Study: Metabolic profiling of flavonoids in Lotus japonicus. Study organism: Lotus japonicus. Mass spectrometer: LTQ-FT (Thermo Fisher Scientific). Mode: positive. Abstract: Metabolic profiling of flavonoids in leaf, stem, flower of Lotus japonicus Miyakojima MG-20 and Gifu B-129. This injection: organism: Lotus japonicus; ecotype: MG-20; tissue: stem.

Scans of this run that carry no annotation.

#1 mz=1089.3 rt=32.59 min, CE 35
m/z 941.0|26,926.7|15,926.4|16,925.5|12,786.6|17,625.2|12,624.9|21,465.0|44,464.7|100,462.9|59.

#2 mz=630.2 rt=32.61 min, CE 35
m/z 630.0|4,556.2|3,555.1|9,502.1|20,501.1|100,398.1|3,381.1|4,356.0|3,355.0|15,323.0|6.

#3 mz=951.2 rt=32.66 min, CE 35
m/z 488.0|6,487.0|100.

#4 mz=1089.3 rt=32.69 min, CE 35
m/z 1065.5|15,941.2|17,926.5|16,786.8|19,625.0|18,624.7|14,464.8|100,464.6|57,463.0|44,462.8|38.

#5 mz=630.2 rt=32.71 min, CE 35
m/z 613.0|2,556.1|4,555.1|11,502.1|22,501.1|100,398.0|3,381.1|3,356.0|4,355.0|18,323.1|5.

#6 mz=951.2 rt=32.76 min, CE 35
m/z 488.1|4,487.0|100.

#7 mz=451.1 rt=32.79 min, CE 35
m/z 320.0|4,319.0|100.

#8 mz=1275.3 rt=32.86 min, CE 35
m/z 650.0|2,649.1|100.

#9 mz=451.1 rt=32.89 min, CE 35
m/z 320.0|7,319.0|100.

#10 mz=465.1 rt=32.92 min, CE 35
m/z 304.0|6,303.0|100.

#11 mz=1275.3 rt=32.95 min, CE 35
m/z 650.2|2,650.0|2,649.1|100.

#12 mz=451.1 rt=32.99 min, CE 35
m/z 320.0|7,319.0|100.

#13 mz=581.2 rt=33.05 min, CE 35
m/z 449.9|13,449.0|100,435.0|8,304.0|2,303.0|11.

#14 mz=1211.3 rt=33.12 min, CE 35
m/z 618.1|21,617.1|100,472.0|3,471.0|15.

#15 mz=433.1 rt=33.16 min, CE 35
m/z 288.0|15,287.0|100.

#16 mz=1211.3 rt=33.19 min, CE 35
m/z 911.7|3,618.0|19,617.1|100,471.0|14.

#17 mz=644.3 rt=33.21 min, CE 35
m/z 626.1|2,556.2|2,555.1|4,516.1|23,515.0|100,369.0|3,356.0|3,355.0|11,323.1|3.

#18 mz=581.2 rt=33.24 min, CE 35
m/z 449.9|12,448.9|100,435.0|8,303.0|10.

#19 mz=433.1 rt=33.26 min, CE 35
m/z 288.0|15,287.0|100.

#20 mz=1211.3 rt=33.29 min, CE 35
m/z 618.0|12,617.1|100,472.0|2,471.0|15.

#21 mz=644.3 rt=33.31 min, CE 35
m/z 627.1|2,626.2|2,555.1|4,516.1|21,515.1|100,356.1|2,355.0|9,323.1|3.

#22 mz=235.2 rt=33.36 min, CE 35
m/z 86.9|6,86.0|100.

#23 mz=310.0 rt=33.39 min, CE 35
m/z 281.9|95,267.8|64,266.8|12,266.0|13,265.0|100,246.9|18,245.9|64,245.0|17,244.0|29,203.9|22.

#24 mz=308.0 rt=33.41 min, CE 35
m/z 281.0|13,280.0|100,265.8|68,265.0|89,245.0|20,244.0|90,208.9|13,208.0|9,201.9|32,174.9|11.

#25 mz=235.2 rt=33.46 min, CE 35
m/z 86.9|4,85.9|100.

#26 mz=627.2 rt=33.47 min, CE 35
m/z 609.0|5,608.3|6,608.1|7,495.9|7,495.0|54,466.0|9,465.0|100,334.0|5,333.0|51,303.0|72.

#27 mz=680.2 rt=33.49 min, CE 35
m/z 663.0|32,662.0|100,550.9|23,519.2|11,501.0|17,500.0|70,482.0|26,371.0|25,353.0|31,322.0|43.

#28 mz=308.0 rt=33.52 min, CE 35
m/z 280.9|13,279.9|100,265.8|73,265.0|100,245.0|28,243.9|99,209.0|12,207.9|9,201.8|36,174.9|12.

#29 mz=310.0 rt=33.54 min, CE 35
m/z 281.9|100,280.9|16,267.8|74,265.0|86,246.9|19,245.9|72,245.0|23,244.0|41,203.8|28,201.8|16.

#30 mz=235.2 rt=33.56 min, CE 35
m/z 87.0|6,86.0|100.

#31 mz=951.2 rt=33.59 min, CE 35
m/z 488.0|9,487.0|100.

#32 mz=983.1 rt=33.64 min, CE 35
m/z 821.7|19,820.7|67,819.9|7,819.6|6,660.0|30,659.0|100,658.0|6,657.0|5,520.0|5,519.0|21.

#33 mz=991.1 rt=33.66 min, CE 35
m/z 829.6|6,828.6|44,827.7|2,827.4|3,688.9|8,668.0|20,666.9|100,665.8|6,527.9|4,527.0|19.

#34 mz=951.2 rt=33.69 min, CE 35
m/z 717.3|2,716.8|2,487.0|100.

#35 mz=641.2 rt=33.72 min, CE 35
m/z 478.9|9,317.0|100,302.0|4.

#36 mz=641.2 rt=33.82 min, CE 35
m/z 478.9|9,317.0|100,302.0|4.

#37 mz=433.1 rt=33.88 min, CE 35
m/z 288.0|15,287.0|100.

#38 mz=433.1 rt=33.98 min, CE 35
m/z 288.0|11,287.0|100.

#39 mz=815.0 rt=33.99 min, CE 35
m/z 441.9|23,439.9|100,438.8|14,437.8|91,433.9|14,433.0|15,345.9|21,343.8|16,287.0|14,241.9|12.

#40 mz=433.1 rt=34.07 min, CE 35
m/z 288.0|13,287.0|100.

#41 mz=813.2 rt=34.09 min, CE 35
m/z 802.8|43,788.8|22,737.8|34,737.2|90,736.8|26,680.7|29,439.9|33,437.9|57,433.0|78,287.0|100.

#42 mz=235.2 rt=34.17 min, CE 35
m/z 87.0|5,86.0|100.

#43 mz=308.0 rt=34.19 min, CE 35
m/z 280.9|14,279.9|100,266.8|6,265.8|64,245.0|26,244.0|90,209.0|10,207.9|12,201.9|37,174.9|12.

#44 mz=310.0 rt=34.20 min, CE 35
m/z 282.9|15,281.9|100,280.9|14,267.8|79,247.0|13,245.9|69,244.9|22,243.9|29,203.9|25,201.9|14.

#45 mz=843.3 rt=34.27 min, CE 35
m/z 799.2|4,697.1|3,696.8|2,448.9|100,303.0|95.

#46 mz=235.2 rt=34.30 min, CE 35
m/z 86.9|6,85.9|100.

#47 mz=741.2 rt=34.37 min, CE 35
m/z 636.9|3,595.9|4,595.0|77,576.9|7,490.9|5,448.9|100,431.0|8,413.0|11,345.1|3,303.1|45.

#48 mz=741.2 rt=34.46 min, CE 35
m/z 595.9|7,595.0|88,577.1|7,576.9|7,450.0|6,449.0|100,437.0|7,431.0|10,413.0|10,303.0|43.

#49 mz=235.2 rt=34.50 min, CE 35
m/z 86.9|6,85.9|100.

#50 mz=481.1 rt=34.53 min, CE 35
m/z 439.9|3,320.0|3,319.0|100.

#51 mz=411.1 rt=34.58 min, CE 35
m/z 394.0|5,393.0|100,375.0|2,349.0|8.

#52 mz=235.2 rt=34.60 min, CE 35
m/z 86.9|5,86.0|100.

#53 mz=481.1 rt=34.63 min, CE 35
m/z 439.9|4,320.0|6,319.0|100.

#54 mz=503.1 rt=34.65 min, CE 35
m/z 485.0|17,484.0|5,466.9|3,455.1|4,420.5|7,413.0|5,342.0|13,341.7|10,340.9|100,184.9|35.

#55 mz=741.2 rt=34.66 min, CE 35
m/z 595.0|62,594.1|5,578.8|18,449.0|5,434.0|5,433.8|5,433.0|90,415.0|5,329.0|6,287.0|100.

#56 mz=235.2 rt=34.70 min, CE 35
m/z 87.0|5,86.0|100.

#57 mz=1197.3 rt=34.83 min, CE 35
m/z 634.0|4,633.1|100,347.0|2.

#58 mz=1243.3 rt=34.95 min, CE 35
m/z 634.1|13,633.0|100.

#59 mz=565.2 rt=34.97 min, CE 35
m/z 433.9|9,432.9|100,419.0|6,287.1|13.

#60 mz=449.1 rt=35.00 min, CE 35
m/z 288.0|6,287.0|100.

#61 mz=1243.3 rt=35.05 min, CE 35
m/z 634.1|5,633.0|100.

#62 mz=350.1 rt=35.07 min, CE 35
m/z 333.0|11,332.0|100,248.9|19,230.9|87,213.0|12,212.7|11,144.9|35,126.9|54,104.8|18,101.9|44.

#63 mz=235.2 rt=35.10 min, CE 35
m/z 87.0|5,86.0|100.

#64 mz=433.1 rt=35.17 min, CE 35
m/z 288.0|13,287.0|100.

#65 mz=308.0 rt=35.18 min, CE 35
m/z 280.8|11,279.9|95,266.8|8,265.9|69,245.0|28,244.0|100,209.0|12,208.0|11,201.9|40,174.9|12.

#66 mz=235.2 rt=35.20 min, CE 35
m/z 87.0|6,86.0|100.

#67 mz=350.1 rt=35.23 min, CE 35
m/z 333.0|10,332.0|100,313.9|5,258.0|6,248.9|15,230.9|43,144.9|8,126.9|27,104.9|13,102.0|15.

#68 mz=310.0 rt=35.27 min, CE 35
m/z 282.9|14,281.9|100,280.9|15,267.8|57,247.0|14,245.9|55,244.9|16,243.9|29,203.9|19,201.8|11.

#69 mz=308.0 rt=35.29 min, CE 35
m/z 280.9|13,280.0|100,266.8|6,265.8|56,245.0|31,243.9|97,209.0|10,208.1|6,201.9|32,174.9|11.

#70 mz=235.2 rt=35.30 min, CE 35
m/z 214.9|3,86.9|7,85.9|100.

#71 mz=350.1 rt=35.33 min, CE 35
m/z 333.0|6,332.0|100,257.9|6,248.9|15,230.9|47,144.8|9,126.9|21,108.9|6,104.8|11,101.9|17.

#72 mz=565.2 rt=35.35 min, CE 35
m/z 433.9|11,433.0|100,419.0|6,287.0|11.

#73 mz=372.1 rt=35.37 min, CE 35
m/z 328.0|5,288.9|10,287.9|10,286.9|100,271.0|3,244.9|3,243.0|10,226.9|5,182.9|3,126.9|3.

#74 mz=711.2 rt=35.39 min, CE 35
m/z 550.0|3,548.9|17,548.1|33,547.1|100,531.1|4,464.0|6,462.9|47,302.0|6,301.0|90,269.0|3.

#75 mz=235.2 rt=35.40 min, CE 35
m/z 87.0|7,85.9|100.

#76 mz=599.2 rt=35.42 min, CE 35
m/z 581.9|7,581.0|79,564.0|11,563.0|100,545.0|7,527.0|10,514.9|5,485.0|5,478.9|12,461.0|23.

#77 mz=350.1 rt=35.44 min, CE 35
m/z 333.0|9,332.8|11,332.0|100,258.0|7,248.9|18,230.9|42,144.9|8,126.9|19,104.9|15,101.9|15.

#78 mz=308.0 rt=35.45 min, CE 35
m/z 280.9|12,279.9|100,266.8|5,265.8|60,245.0|28,243.9|85,209.0|12,207.9|9,201.9|27,174.9|11.

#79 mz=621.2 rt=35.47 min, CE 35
m/z 604.1|32,603.1|100,586.1|5,585.1|20,567.1|4,531.1|7,513.2|4,502.3|3,501.1|17,483.1|3.

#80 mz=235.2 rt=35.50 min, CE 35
m/z 87.0|5,85.9|100.

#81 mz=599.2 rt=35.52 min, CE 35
m/z 581.9|10,580.9|82,564.0|11,563.0|100,545.0|9,544.8|7,527.1|10,479.0|11,478.7|10,461.0|23.

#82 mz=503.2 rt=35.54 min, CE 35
m/z 485.1|9,341.0|29,323.0|100,311.0|45,291.1|8,216.9|4,179.0|3,175.1|6,174.9|6,161.0|10.

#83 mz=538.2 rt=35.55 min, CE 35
m/z 503.9|12,503.6|11,502.8|100,358.8|25,340.9|36,329.0|4,323.0|25,312.0|4,311.0|28,192.9|4.

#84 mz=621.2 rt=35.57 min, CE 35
m/z 604.1|31,603.1|100,586.1|8,585.1|21,567.0|3,531.1|8,513.1|5,502.1|3,501.1|11,483.0|3.

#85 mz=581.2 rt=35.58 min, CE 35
m/z 571.1|8,564.0|7,563.0|100,562.2|7,545.0|12,527.0|12,514.9|6,514.6|3,485.1|4,461.0|17.

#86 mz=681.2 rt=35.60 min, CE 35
m/z 536.0|3,535.7|2,534.9|12,517.0|3,433.9|14,433.0|80,329.0|2,288.0|14,287.0|100.

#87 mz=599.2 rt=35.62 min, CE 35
m/z 582.0|6,580.9|69,563.9|7,563.0|100,545.0|10,527.1|13,515.0|3,485.0|6,478.9|9,461.0|22.

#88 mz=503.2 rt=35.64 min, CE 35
m/z 485.0|4,340.9|21,324.0|7,323.1|100,311.1|47,291.1|9,217.0|4,179.0|3,175.0|6,161.0|8.

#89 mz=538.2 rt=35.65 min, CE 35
m/z 503.9|16,503.5|9,502.8|100,358.8|21,342.0|5,340.9|31,329.0|4,323.0|24,311.0|31,193.1|4.

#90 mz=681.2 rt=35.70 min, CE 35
m/z 535.8|2,534.9|16,517.1|3,434.0|13,433.0|80,329.1|2,288.0|15,287.0|100.

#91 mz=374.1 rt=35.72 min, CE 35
m/z 339.9|13,338.8|100,320.9|48,265.9|13,248.9|14,248.7|14,230.9|27,216.9|22,194.8|12,127.0|38.

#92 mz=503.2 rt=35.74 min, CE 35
m/z 485.0|6,341.0|31,324.1|6,323.1|100,311.0|45,291.0|6,217.0|4,187.0|3,175.0|9,160.9|8.

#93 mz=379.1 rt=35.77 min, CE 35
m/z 336.0|11,335.0|65,316.9|3,311.9|32,310.9|11,309.9|100,293.0|5.

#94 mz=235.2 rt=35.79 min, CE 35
m/z 86.9|5,85.9|100.

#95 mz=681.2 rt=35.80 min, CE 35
m/z 598.7|3,561.8|3,561.5|4,536.0|4,535.6|3,534.9|16,433.9|13,433.0|73,288.0|12,287.0|100.

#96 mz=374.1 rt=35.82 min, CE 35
m/z 339.8|17,338.8|100,320.8|40,265.9|12,249.0|13,248.8|15,234.9|10,230.9|20,216.9|22,126.9|39.

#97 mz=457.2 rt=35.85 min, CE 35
m/z 439.0|55,421.0|10,420.8|8,413.1|6,385.2|6,371.0|5,281.0|6,209.0|100,191.0|72,173.1|11.

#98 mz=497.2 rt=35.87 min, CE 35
m/z 480.1|4,479.1|22,454.2|25,453.1|100,436.2|3,435.1|12,412.1|2,411.2|19,334.0|3,289.0|27.

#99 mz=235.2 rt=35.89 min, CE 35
m/z 86.9|7,85.9|100.

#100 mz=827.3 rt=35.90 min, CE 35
m/z 808.9|4,781.1|3,681.1|3,680.9|3,665.1|2,649.2|3,595.0|2,519.1|2,432.9|91,287.0|100.

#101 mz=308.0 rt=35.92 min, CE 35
m/z 290.0|26,281.0|10,279.9|84,265.8|62,245.0|26,243.9|100,208.0|14,201.9|30,175.0|11,174.0|15.

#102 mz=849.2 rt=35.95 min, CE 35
m/z 705.1|6,704.1|30,703.1|100,418.1|4,417.1|16.

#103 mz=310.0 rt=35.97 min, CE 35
m/z 291.0|15,281.9|100,281.0|17,267.9|60,246.9|17,246.0|72,245.0|21,244.0|35,203.9|21,201.9|15.

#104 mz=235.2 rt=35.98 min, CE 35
m/z 86.9|5,85.9|100.

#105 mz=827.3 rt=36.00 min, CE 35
m/z 681.0|2,594.7|2,432.9|100,287.0|93.

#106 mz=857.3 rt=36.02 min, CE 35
m/z 838.1|2,837.8|3,837.2|3,694.2|3,610.8|3,448.9|91,303.0|100.

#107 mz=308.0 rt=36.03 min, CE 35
m/z 289.9|100,280.9|13,279.9|87,265.9|57,244.9|19,244.0|83,208.0|15,201.9|28,174.9|11,174.0|39.

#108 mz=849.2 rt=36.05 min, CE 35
m/z 705.2|9,705.0|8,704.7|2,704.1|38,703.0|100,418.1|5,417.0|21.

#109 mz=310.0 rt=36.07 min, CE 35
m/z 291.0|20,282.9|15,281.9|100,267.8|71,246.9|15,245.9|66,244.9|20,243.9|34,203.9|23,176.8|15.

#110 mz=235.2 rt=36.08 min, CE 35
m/z 87.0|6,86.0|100.

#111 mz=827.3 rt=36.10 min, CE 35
m/z 781.1|2,681.1|4,680.8|4,594.9|2,433.0|96,287.0|100.

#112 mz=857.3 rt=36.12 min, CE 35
m/z 611.0|3,449.0|100,303.0|98.

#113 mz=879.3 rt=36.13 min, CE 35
m/z 735.2|6,734.1|33,733.1|100,432.2|5,431.1|19.

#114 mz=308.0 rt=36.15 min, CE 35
m/z 289.9|27,280.9|11,279.9|100,265.8|65,244.9|28,243.9|96,207.9|13,201.8|40,174.9|14,174.0|17.

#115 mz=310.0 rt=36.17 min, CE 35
m/z 281.9|100,280.9|15,267.8|58,246.9|16,245.9|64,245.0|22,243.9|36,209.1|13,203.9|22,177.0|12.

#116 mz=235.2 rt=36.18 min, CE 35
m/z 206.0|3,87.0|6,86.0|100.

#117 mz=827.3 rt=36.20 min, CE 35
m/z 809.1|8,782.1|8,781.2|19,777.6|10,744.9|10,690.2|21,689.0|45,575.1|8,433.0|96,287.0|100.

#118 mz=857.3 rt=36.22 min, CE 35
m/z 711.0|4,448.9|100,447.1|2,303.0|99.
